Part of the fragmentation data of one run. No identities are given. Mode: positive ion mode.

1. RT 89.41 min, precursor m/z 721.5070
```text
580.6810 | 341
595.5624 | 927
597.7584 | 537
636.3762 | 419
637.3047 | 380
661.9695 | 605
663.7311 | 381
677.5698 | 372
703.8058 | 999
704.7672 | 674
```

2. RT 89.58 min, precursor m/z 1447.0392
```text
843.5575 | 323
853.7455 | 914
854.6829 | 827
871.6992 | 999
872.7975 | 740
1387.1613 | 210
1389.9604 | 189
1403.9258 | 195
1429.0670 | 217
1429.9835 | 168
```

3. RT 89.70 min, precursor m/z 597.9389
```text
455.3240 | 201
513.0092 | 685
513.7110 | 203
537.7201 | 933
538.5644 | 255
539.5284 | 375
540.3829 | 275
579.6639 | 999
580.6006 | 755
581.6079 | 535
```

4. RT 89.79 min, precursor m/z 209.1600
```text
111.1342 | 30
137.0832 | 40
149.0702 | 786
149.9955 | 32
152.1511 | 189
153.1153 | 35
167.1202 | 389
181.2001 | 34
191.1636 | 999
192.1664 | 131
```

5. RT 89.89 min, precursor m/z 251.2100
```text
137.1200 | 39
152.1834 | 49
154.1426 | 999
191.2442 | 226
194.1951 | 305
207.2416 | 32
209.2432 | 68
223.2813 | 59
233.2724 | 443
234.2217 | 243
```

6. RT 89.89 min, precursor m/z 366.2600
```text
106.9131 | 232
121.1007 | 207
154.1199 | 999
156.8231 | 180
194.1144 | 190
221.0880 | 221
248.0672 | 201
266.9889 | 195
268.3004 | 421
284.2935 | 444
```

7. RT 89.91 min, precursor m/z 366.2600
```text
226.2134 | 162
281.2083 | 122
292.2080 | 172
306.3643 | 294
307.2033 | 108
309.2865 | 219
321.3261 | 173
324.3607 | 329
348.3381 | 999
349.3793 | 528
```

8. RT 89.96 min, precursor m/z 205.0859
```text
83.1176 | 74
104.1144 | 52
147.1094 | 125
148.1688 | 132
149.1772 | 898
159.1718 | 106
163.1494 | 999
164.0216 | 47
187.0626 | 190
187.9350 | 219
```

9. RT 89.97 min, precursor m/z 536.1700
```text
149.0449 | 384
167.0554 | 145
281.0512 | 546
299.0618 | 999
344.9763 | 135
359.0286 | 138
415.0365 | 504
417.8570 | 220
476.8700 | 497
503.1074 | 93
```

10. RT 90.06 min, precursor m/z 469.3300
```text
384.3067 | 230
385.3353 | 685
409.4793 | 792
410.2343 | 208
411.4479 | 354
427.3707 | 349
450.9311 | 282
451.6532 | 999
452.5068 | 408
461.1492 | 214
```

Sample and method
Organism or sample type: Homo sapiens
Acquired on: LTQ Orbitrap Velos
Preparation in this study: MPLEx chloroform/methanol extraction of cell monolayers; lipid (organic) phase analysed by LC-MS/MS on an LTQ Orbitrap Velos, positive mode, HSS T3 column.
Material: primary human airway epithelial cells
Method: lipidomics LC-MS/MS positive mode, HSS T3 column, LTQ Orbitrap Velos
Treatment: mock infection
Time: 0 h
Study: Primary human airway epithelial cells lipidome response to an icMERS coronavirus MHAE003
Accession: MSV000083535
